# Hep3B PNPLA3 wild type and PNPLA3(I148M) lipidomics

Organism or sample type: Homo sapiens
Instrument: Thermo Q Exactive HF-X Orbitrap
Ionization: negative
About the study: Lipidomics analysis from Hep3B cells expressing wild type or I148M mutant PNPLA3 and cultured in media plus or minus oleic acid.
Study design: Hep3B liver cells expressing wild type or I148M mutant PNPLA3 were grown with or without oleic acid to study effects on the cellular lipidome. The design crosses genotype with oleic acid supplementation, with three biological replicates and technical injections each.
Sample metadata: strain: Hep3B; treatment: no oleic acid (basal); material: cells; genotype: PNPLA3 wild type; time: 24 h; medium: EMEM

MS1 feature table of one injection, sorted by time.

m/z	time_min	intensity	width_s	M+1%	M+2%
670.5994	15.88	9.2e4	5	-	-
727.6487	15.88	8.1e4	27	-	-
294.1794	15.88	5.5e4	34	-	-
816.5750	15.88	5.3e4	5	-	-
595.3252	15.88	4.6e4	19	-	-
618.5827	15.90	3.8e5	5	51	-
681.5791	15.90	2.7e5	6	40	-
778.5643	15.90	1.9e5	6	36	-
214.3606	15.90	1.3e5	14	-	-
1409.8857	15.90	1.1e5	6	82	-
750.6270	15.90	5.9e4	5	-	-
815.5643	15.90	4.3e4	10	-	-
818.6290	15.91	2.6e5	6	53	27
845.6492	15.91	8.8e4	4	-	-
825.6302	15.91	6.2e4	29	-	-
1642.3341	15.91	4.4e4	4	-	-
1198.8057	15.93	1.4e5	5	59	-
691.5690	15.93	1.3e5	11	-	-
964.6313	15.93	1.0e5	7	62	-
455.4107	15.93	6.4e4	19	-	-
871.6255	15.93	4.9e4	18	-	-
829.7087	15.93	4.5e4	5	-	-
868.6453	15.94	1.5e5	22	-	-
1222.8048	15.94	1.3e5	6	81	-
1189.7668	15.94	1.0e5	13	65	-
983.6135	15.94	5.3e4	27	-	-
929.6302	15.94	4.4e4	25	-	-
658.4778	15.94	4.4e4	46	-	-
716.6171	15.94	4.2e4	21	-	-
242.1760	15.96	5.9e4	13	-	-
678.6042	15.96	4.6e4	7	-	-
457.3885	15.96	4.1e4	7	-	-
835.6721	15.97	8.7e4	18	-	-
888.6617	15.97	7.9e4	20	-	-
916.6074	15.97	6.6e4	6	91	-
1075.8854	15.97	5.4e4	13	75	-
862.6454	15.99	1.6e5	24	-	-
1644.3374	15.99	7.4e4	12	90	-
869.6471	15.99	7.1e4	18	-	-
832.5937	15.99	4.9e4	16	-	-
579.5722	15.99	4.7e4	7	-	-
889.6187	15.99	4.6e4	18	-	-
823.6300	16.00	7.4e4	8	-	-
870.6229	16.00	6.1e4	26	-	-
902.6571	16.00	5.0e4	19	-	-
780.5924	16.00	4.5e4	5	-	-
1051.5991	16.00	4.3e4	12	-	-
954.6428	16.00	4.1e4	20	-	-
961.6192	16.02	1.5e5	16	58	-
945.6398	16.02	7.0e4	17	78	-
359.0709	16.02	6.1e4	37	-	-
1104.6125	16.02	4.7e4	15	-	-
967.6354	16.03	3.5e5	19	54	-
883.6922	16.03	2.3e5	18	54	22
1035.6231	16.03	1.5e5	19	71	-
1029.6064	16.03	1.0e5	12	50	-
874.6322	16.03	6.7e4	7	87	-
1097.5925	16.03	6.6e4	17	66	-
1171.5977	16.03	5.7e4	23	51	-
822.6363	16.03	4.8e4	11	-	-
1165.5808	16.03	4.7e4	17	-	-
845.6702	16.03	4.4e4	8	-	-
918.7019	16.03	4.3e4	7	-	-
530.3100	16.03	4.0e4	25	-	-
831.5679	16.05	8.7e4	17	-	-
206.9723	16.05	8.4e4	235	-	-
1618.3204	16.05	6.3e4	13	112	54
1013.6287	16.05	4.0e4	10	-	-
708.5772	16.06	1.0e5	6	41	-
640.5892	16.06	9.1e4	7	-	-
641.5928	16.06	6.2e4	6	-	-
1278.8486	16.06	4.9e4	8	-	-
783.6151	16.06	4.9e4	5	-	-
807.5952	16.06	4.2e4	17	-	-
838.6937	16.06	4.0e4	17	-	-
778.6177	16.08	2.1e5	5	62	-
918.6236	16.08	1.5e5	11	41	-
710.6277	16.08	1.3e5	5	70	-
800.6107	16.08	1.3e5	11	-	-
1103.6105	16.08	8.1e4	20	-	-
928.6263	16.08	7.2e4	29	-	-
866.5899	16.08	6.3e4	22	63	-
969.6428	16.09	7.6e4	18	-	-
214.3624	16.09	7.6e4	11	-	-
858.6289	16.09	5.7e4	11	-	-
895.6636	16.09	5.7e4	22	-	-
835.6274	16.11	2.2e5	20	42	-
821.6315	16.11	1.0e5	17	-	-
1277.8466	16.11	9.9e4	5	-	-
902.6098	16.11	6.7e4	12	-	-
1055.7335	16.11	4.9e4	5	-	-
786.6031	16.14	4.1e4	10	-	-
239.0595	16.15	3.8e5	5	-	-
1451.8609	16.15	2.8e5	6	87	39
668.5764	16.15	1.9e5	6	41	30
313.0786	16.15	1.8e5	6	19	-
632.5986	16.15	1.4e5	5	45	-
695.5960	16.15	1.3e5	7	48	-
1337.8667	16.15	1.2e5	9	77	37
894.6608	16.15	8.5e4	21	-	-
224.0275	16.15	7.7e4	5	-	-
1488.3556	16.15	5.9e4	4	80	-
225.0250	16.15	5.5e4	4	-	-
240.0589	16.15	5.1e4	4	-	-
1519.8459	16.15	4.2e4	5	-	-
936.6716	16.16	1.5e5	19	42	-
1004.7259	16.16	1.4e5	7	63	-
792.5853	16.16	1.3e5	5	53	-
297.0471	16.16	5.7e4	5	-	-
776.6032	16.18	1.9e5	5	42	-
708.6155	16.18	1.6e5	5	47	-
662.6092	16.18	9.8e4	5	-	-
808.6682	16.18	9.1e4	6	52	-
710.6520	16.18	5.6e4	12	-	-
890.5888	16.19	2.7e5	6	48	22
958.5759	16.19	9.6e4	5	42	-
1264.7754	16.19	8.3e4	6	75	-
1150.7837	16.19	8.2e4	5	-	-
295.2277	16.19	4.1e4	21	-	-
1248.2201	16.21	6.3e4	12	-	-
816.6106	16.21	4.9e4	35	-	-
1075.8849	16.21	4.5e4	15	75	-
1247.2186	16.21	4.0e4	11	-	-
1274.7943	16.23	4.9e4	5	-	-
1206.8101	16.24	3.0e5	6	81	38
684.6155	16.24	8.1e4	5	-	-
1510.9380	16.24	6.4e4	5	108	-
753.6061	16.24	4.3e4	4	-	-
764.6029	16.26	1.9e5	7	53	20
696.6156	16.26	1.1e5	6	55	-
1249.2187	16.26	5.5e4	10	-	-
778.6383	16.27	8.6e4	16	-	-
760.6076	16.27	5.6e4	12	-	-
1307.8573	16.28	1.5e5	5	80	40
847.6477	16.30	7.7e4	14	-	-
874.6649	16.30	5.2e4	11	68	-
744.5971	16.30	4.4e4	33	-	-
797.6557	16.31	3.4e5	12	52	27
825.6270	16.31	7.7e4	11	-	-
640.5893	16.31	7.3e4	5	-	-
708.5775	16.31	7.0e4	4	38	-
868.6890	16.33	1.9e5	5	56	18
830.6745	16.33	1.6e5	6	-	-
898.6589	16.33	4.8e4	4	-	-
971.6563	16.33	4.8e4	21	-	-
704.6207	16.34	2.9e5	5	56	-
772.6076	16.34	1.8e5	5	61	-
642.5606	16.34	1.0e5	8	40	38
987.6340	16.34	1.0e5	14	80	40
1123.6076	16.34	6.0e4	9	75	-
1056.6255	16.34	4.8e4	11	-	-
848.6522	16.34	4.7e4	27	76	-
909.6899	16.34	4.4e4	11	-	-
993.6512	16.36	2.5e5	16	60	-
894.6209	16.36	1.2e5	10	63	-
1061.6381	16.36	1.2e5	18	65	33
606.5832	16.36	6.5e4	8	-	-
779.6223	16.36	5.4e4	4	-	-
710.6265	16.37	1.0e5	4	48	-
752.6024	16.37	7.6e4	7	53	-
1129.6253	16.37	7.3e4	11	70	-
857.5792	16.37	6.2e4	15	-	-
941.6379	16.37	5.9e4	13	63	-
1197.6131	16.37	4.7e4	14	59	-
996.6666	16.37	4.3e4	9	-	-
972.6586	16.37	4.2e4	11	-	-
844.6073	16.39	3.0e5	36	49	16
224.8800	16.39	5.9e4	42	-	-
634.5787	16.39	4.3e4	4	-	-
1034.7371	16.40	2.2e5	7	52	26
1051.8277	16.40	9.5e4	8	76	-
983.8408	16.42	1.2e5	7	69	22
666.6046	16.42	5.8e4	7	-	-
988.7329	16.42	4.5e4	4	-	-
812.6199	16.43	5.4e4	10	-	-
734.5927	16.43	5.2e4	9	-	-
1221.8207	16.45	8.7e4	6	60	-
850.6336	16.45	5.9e4	7	50	-
1384.7559	16.46	6.1e4	6	83	46
1134.7869	16.48	2.4e5	5	60	26
1316.7686	16.48	1.7e5	5	80	34
1170.7653	16.48	1.4e5	5	55	48
1264.7520	16.48	6.2e4	5	82	46
1310.7506	16.48	4.9e4	4	-	-
830.6068	16.49	1.4e5	6	59	-
1494.9414	16.49	5.3e4	7	84	-
760.6087	16.51	2.3e5	6	-	-
761.6108	16.51	1.8e5	5	-	-
939.6807	16.52	5.9e4	17	76	-
910.6602	16.54	3.2e5	8	53	31
834.6791	16.54	2.9e5	19	31	-
632.5989	16.55	1.1e5	5	52	-
668.5772	16.55	1.1e5	5	60	43
695.5966	16.55	6.3e4	6	66	-
685.5440	16.55	6.1e4	6	-	-
942.6876	16.55	5.1e4	5	-	-
792.5820	16.55	4.9e4	6	48	-
248.9451	16.55	4.3e4	8	-	-
567.5366	16.55	4.2e4	47	-	-
753.5322	16.55	4.1e4	5	-	-
541.4832	16.55	4.0e4	29	-	-
874.7006	16.56	3.4e5	6	57	22
898.7000	16.56	1.7e5	5	51	13
1291.8624	16.56	1.6e5	6	80	31
520.9102	16.56	1.1e5	45	-	-
796.6676	16.56	1.0e5	7	-	-
839.6200	16.56	4.5e4	5	-	-
711.5601	16.56	4.5e4	11	-	-
902.6665	16.56	4.0e4	15	-	-
1165.7671	16.58	7.6e4	14	64	-
730.5783	16.59	5.9e4	10	47	-
708.6158	16.61	4.5e4	4	-	-
776.6018	16.61	4.0e4	5	-	-
1543.3839	16.64	3.4e5	6	-	-
756.5919	16.64	2.6e5	6	49	17
223.0282	16.64	1.9e5	5	-	-
824.6186	16.64	1.7e5	7	55	22
239.0595	16.64	1.5e5	5	-	-
313.0785	16.64	9.0e4	6	-	-
1562.3758	16.64	6.8e4	4	-	-
1659.3632	16.64	5.5e4	4	98	49
624.5937	16.67	2.0e5	5	39	-
786.6022	16.67	9.9e4	11	-	-
203.0598	16.67	9.5e4	212	-	-
728.6414	16.68	1.6e5	6	38	-
300.0966	16.68	1.2e5	105	-	-
848.6171	16.70	1.9e5	6	63	-
796.6294	16.70	1.6e5	5	-	-
667.6078	16.70	7.9e4	6	-	-
280.9830	16.70	6.9e4	108	-	-
788.5449	16.70	6.6e4	7	-	-
372.9019	16.70	4.8e4	13	-	-
744.6133	16.72	2.5e5	6	-	-
778.6576	16.72	1.3e5	5	43	-
1340.2403	16.72	8.0e4	4	-	-
692.9630	16.72	7.9e4	5	-	-
894.6628	16.72	7.3e4	22	-	-
692.2938	16.72	7.1e4	5	-	-
203.9406	16.72	5.7e4	10	-	-
831.5948	16.72	5.5e4	9	-	-
718.6157	16.72	5.3e4	5	-	-
326.1874	16.72	5.3e4	9	-	-
359.0710	16.72	5.2e4	18	-	-
302.8286	16.72	4.9e4	10	-	-
275.0764	16.72	4.8e4	16	-	-
235.9318	16.72	4.0e4	11	-	-
1086.7281	16.73	1.2e5	5	-	-
972.7367	16.73	1.1e5	5	61	-
654.6054	16.73	1.0e5	5	-	-
722.5917	16.73	9.9e4	7	-	-
552.5447	16.73	4.2e4	36	-	-
872.5646	16.73	4.0e4	18	-	-
981.6510	16.76	1.5e5	18	64	-
858.6276	16.76	5.6e4	30	-	-
836.6172	16.78	3.1e5	5	60	20
991.9027	16.78	1.1e5	5	76	-
1001.8423	16.78	6.8e4	4	68	42
1125.8496	16.78	6.1e4	7	109	-
975.6337	16.78	5.2e4	12	-	-
835.6457	16.78	4.0e4	8	-	-
826.6777	16.79	2.3e5	5	53	18
785.6528	16.79	1.9e5	15	50	-
940.6712	16.79	1.8e5	5	59	-
1059.8911	16.79	9.0e4	6	77	-
862.6592	16.79	6.9e4	5	-	-
939.6808	16.79	4.0e4	17	-	-
719.5868	16.81	8.3e4	41	50	-
778.6384	16.81	6.3e4	20	-	-
896.6363	16.81	5.7e4	16	-	-
748.6137	16.81	4.8e4	7	-	-
732.5913	16.81	4.0e4	9	-	-
758.6078	16.82	1.5e5	9	48	-
1049.6386	16.82	8.4e4	17	58	-
723.5939	16.82	5.3e4	10	55	-
1117.6249	16.82	4.5e4	15	-	-
1182.8101	16.84	9.5e4	5	82	39
950.6919	16.85	1.4e5	6	70	-
836.6994	16.85	4.3e4	5	-	-
582.8809	16.87	4.2e4	36	-	-
752.6416	16.88	6.4e4	5	-	-
595.5678	16.88	4.1e4	11	-	-
896.6771	16.90	4.3e4	15	-	-
385.9389	16.90	4.1e4	21	-	-
718.6365	16.91	2.8e5	7	48	10
809.6392	16.91	8.2e4	8	59	-
741.6527	16.91	7.2e4	8	46	-
708.6092	16.91	5.7e4	7	-	-
786.6246	16.93	2.1e5	6	58	19
873.7034	16.93	6.0e4	6	-	-
766.6193	16.93	5.7e4	10	52	-
314.1123	16.93	5.3e4	37	-	-
720.5908	16.93	4.1e4	9	-	-
288.1400	16.93	4.0e4	18	-	-
212.9105	16.94	2.5e5	51	-	-
1083.7642	16.94	1.4e5	11	66	31
1057.7489	16.94	1.2e5	11	73	29
763.6045	16.94	8.3e4	15	-	-
728.6420	16.94	5.2e4	6	-	-
588.8980	16.94	5.0e4	36	-	-
824.6190	16.96	6.9e4	7	-	-
852.6479	16.96	4.5e4	8	-	-
826.6341	16.98	3.8e5	8	54	18
936.6711	16.98	4.3e4	12	72	-
796.6292	16.98	4.0e4	7	-	-
680.6203	16.99	2.5e5	6	48	13
748.6082	16.99	2.5e5	6	47	12
843.5932	16.99	1.6e5	30	-	-
1194.8105	16.99	1.2e5	8	71	29
706.6362	17.00	1.9e5	6	56	14
774.6231	17.00	1.7e5	5	50	-
248.8891	17.00	3.9e4	25	-	-
223.0281	17.05	1.7e5	6	-	-
313.0787	17.05	7.4e4	5	-	-
888.7159	17.05	6.4e4	10	-	-
942.6203	17.05	4.5e4	5	-	-
840.6229	17.05	4.2e4	18	-	-
1617.4034	17.07	3.7e5	5	146	-
239.0596	17.07	1.6e5	5	-	-
953.6946	17.07	1.3e5	19	-	-
368.9617	17.07	6.6e4	21	-	-
992.6641	17.08	3.4e5	5	55	18
848.6572	17.08	3.0e5	5	40	-
970.6670	17.08	2.2e5	4	66	-
1095.8533	17.08	1.4e5	30	-	-
771.6392	17.08	1.2e5	5	-	-
1060.6506	17.08	1.1e5	4	74	-
986.6473	17.08	8.7e4	4	-	-
983.7324	17.08	6.1e4	12	-	-
942.7251	17.08	6.0e4	4	-	-
920.6759	17.08	5.6e4	17	76	-
829.5945	17.08	4.1e4	12	-	-
514.8933	17.10	7.4e4	27	-	-
861.5940	17.10	7.4e4	17	-	-
407.1689	17.10	6.9e4	9	-	-
302.8313	17.10	5.1e4	8	-	-
656.8858	17.10	4.5e4	15	-	-
766.6183	17.11	1.8e5	5	55	-
698.6310	17.11	1.8e5	5	44	-
778.6566	17.11	9.1e4	4	-	-
1411.9037	17.11	8.1e4	6	105	-
344.9792	17.11	7.2e4	129	-	-
1021.6822	17.11	5.5e4	10	-	-
825.6869	17.11	4.8e4	15	-	-
1097.8602	17.11	4.8e4	15	-	-
303.9136	17.11	4.3e4	12	-	-
348.9542	17.11	4.2e4	30	-	-
773.6422	17.11	4.1e4	10	-	-
214.3600	17.13	1.1e5	12	-	-
229.9056	17.13	6.0e4	20	-	-
779.6155	17.13	5.4e4	4	-	-
232.9864	17.14	2.1e5	33	-	-
1009.7484	17.14	8.4e4	12	55	-
984.7363	17.14	4.5e4	13	-	-
244.9006	17.16	8.2e4	48	-	-
954.6980	17.16	7.5e4	17	-	-
274.9770	17.16	5.3e4	25	-	-
848.6951	17.17	7.2e4	8	-	-
719.5863	17.20	8.8e4	28	41	-
723.6269	17.23	5.4e4	5	-	-
660.6303	17.23	4.4e4	4	-	-
668.6207	17.25	3.5e5	6	45	11
736.6116	17.25	2.7e5	5	49	-
888.6707	17.25	2.7e5	23	59	38
696.6076	17.25	7.7e4	5	56	-
915.6895	17.26	1.9e5	16	-	-
339.1999	17.26	9.9e4	235	-	-
496.4820	17.26	9.5e4	104	-	-
825.6340	17.26	4.4e4	14	-	-
897.6804	17.28	9.9e4	16	-	-
1041.6597	17.28	6.6e4	14	75	-
1065.6607	17.28	6.5e4	14	-	-
782.6108	17.28	5.8e4	20	-	-
821.6493	17.28	4.9e4	19	-	-
800.6748	17.29	3.6e5	16	38	-
918.6185	17.29	1.7e5	5	70	-
1125.6236	17.29	9.7e4	14	80	-
778.6375	17.29	8.7e4	13	-	-
872.6389	17.29	8.1e4	19	59	-
481.3325	17.29	7.7e4	16	-	-
541.4832	17.29	6.7e4	11	-	-
629.4436	17.29	6.0e4	10	-	-
1109.6470	17.29	4.2e4	14	-	-
996.6704	17.31	3.3e5	14	-	-
914.6867	17.31	2.3e5	19	-	-
1674.3838	17.31	1.2e5	12	128	57
695.6379	17.31	1.1e5	5	-	-
1199.6291	17.31	8.1e4	16	-	-
944.6595	17.31	7.9e4	13	-	-
762.6232	17.31	7.5e4	4	-	-
1011.6406	17.31	6.9e4	14	84	-
795.6352	17.31	6.8e4	13	-	-
979.6947	17.31	5.6e4	12	-	-
985.6369	17.31	5.1e4	21	-	-
1007.8967	17.31	4.6e4	23	-	-
802.5618	17.31	4.6e4	19	-	-
1133.6476	17.31	4.3e4	12	-	-
989.6503	17.32	2.1e5	14	48	24
876.6434	17.32	2.0e5	6	82	-
849.6623	17.32	1.8e5	14	-	-
870.7040	17.32	8.6e4	6	-	-
